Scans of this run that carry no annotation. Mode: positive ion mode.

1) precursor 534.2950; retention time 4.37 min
large [above 50% of base peak]:
476.254
medium [10-50%]:
477.255; 534.295
small [below 10%]:
132.074; 162.075; 192.942; 306.076; 313.046; 317.061; 327.153; 331.782; 372.807; 418.227; 434.125; 437.072; 441.846; 448.262; 472.204; 478.095; 478.275; 515.300; 519.311

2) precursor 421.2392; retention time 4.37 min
large [above 50% of base peak]:
177.090
medium [10-50%]:
178.093; 207.098; 208.103
small [below 10%]:
225.084; 247.128; 266.986; 288.991; 289.963; 329.195; 331.214; 332.210; 337.188; 341.233; 348.822; 416.092

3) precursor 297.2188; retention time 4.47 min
large [above 50% of base peak]:
195.150
medium [10-50%]:
97.059; 126.000; 178.123; 178.968; 188.942; 196.153; 216.923; 233.157; 263.174
small [below 10%]:
251.935

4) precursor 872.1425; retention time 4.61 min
large [above 50% of base peak]:
251.125
medium [10-50%]:
216.922; 252.145; 362.112; 432.433; 584.081; 643.943; 644.002; 720.211; 724.822
small [below 10%]:
252.096; 277.833; 343.081; 454.896; 493.104; 503.010; 601.862; 644.082; 655.049; 707.043; 827.463; 834.120

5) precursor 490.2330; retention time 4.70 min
large [above 50% of base peak]:
190.124; 202.124
medium [10-50%]:
159.070; 160.076; 191.126; 244.098; 433.213; 490.231
small [below 10%]:
109.104; 148.110; 175.104; 184.111; 188.114; 203.119; 203.140; 223.065; 282.113; 306.099; 337.178; 338.170; 415.205; 434.219

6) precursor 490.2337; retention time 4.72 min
large [above 50% of base peak]:
190.123; 202.122
medium [10-50%]:
188.108; 191.128; 203.129; 433.205; 490.233
small [below 10%]:
148.079; 159.068; 160.078; 162.090; 163.136; 171.116; 174.086; 175.095; 194.130; 203.100; 244.107; 254.076; 321.206; 434.226; 447.037

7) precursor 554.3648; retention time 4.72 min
large [above 50% of base peak]:
236.148
medium [10-50%]:
504.330; 505.332; 522.340
small [below 10%]:
99.988; 121.067; 144.100; 145.091; 159.087; 218.150; 223.156; 238.994; 239.139; 258.008; 269.130; 269.188; 318.064; 331.132; 341.120; 506.334; 512.214; 523.339

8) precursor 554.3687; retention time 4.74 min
large [above 50% of base peak]:
236.149; 522.342
medium [10-50%]:
125.095; 135.080; 158.061; 199.112; 237.153; 241.196; 246.199; 269.183; 285.019; 303.200; 326.368; 331.196; 353.167; 418.989; 450.725; 490.916; 504.329; 505.331; 512.221; 523.348

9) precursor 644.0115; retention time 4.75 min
large [above 50% of base peak]:
602.028; 644.012
medium [10-50%]:
146.996; 163.148; 193.088; 207.099; 234.041; 245.932; 369.457; 371.970; 381.034; 393.966; 398.178; 446.932; 455.968; 488.783; 582.002; 595.040; 601.922; 603.028; 635.994; 639.988

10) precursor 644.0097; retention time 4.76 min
large [above 50% of base peak]:
644.011
medium [10-50%]:
115.075; 276.085; 351.972; 385.225; 413.211; 435.965; 476.280; 501.996; 525.100; 540.009; 561.989; 580.257; 602.023; 603.032; 642.329
small [below 10%]:
193.119; 204.970; 207.095; 436.049; 605.037; 623.003

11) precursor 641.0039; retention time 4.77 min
large [above 50% of base peak]:
602.021
medium [10-50%]:
207.981; 478.243; 561.960; 562.912; 582.022; 600.828; 601.921; 624.041; 641.002
small [below 10%]:
274.091; 320.146; 373.854; 390.204; 417.957; 425.157; 448.924; 460.956; 487.916; 535.998; 539.998; 597.962

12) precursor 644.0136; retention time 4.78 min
large [above 50% of base peak]:
602.023; 644.008
medium [10-50%]:
145.077; 193.084; 290.125; 305.140; 319.056; 322.971; 332.942; 358.814; 372.955; 378.970; 399.918; 497.013; 499.993; 542.020; 543.001; 552.999; 603.048; 617.995; 621.058; 639.981

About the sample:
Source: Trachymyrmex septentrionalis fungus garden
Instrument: maXis
Run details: latitude and longitude as deposited: 34.68 N, 78.60 W; material: fungus garden; method: reverse phase C18, ESI positive, maXis Q-TOF; extract: dichloromethane-methanol 2:1
Study: IIN - Fungus-growing T. septentrionalis Gardens Extracts LC-MS/MS
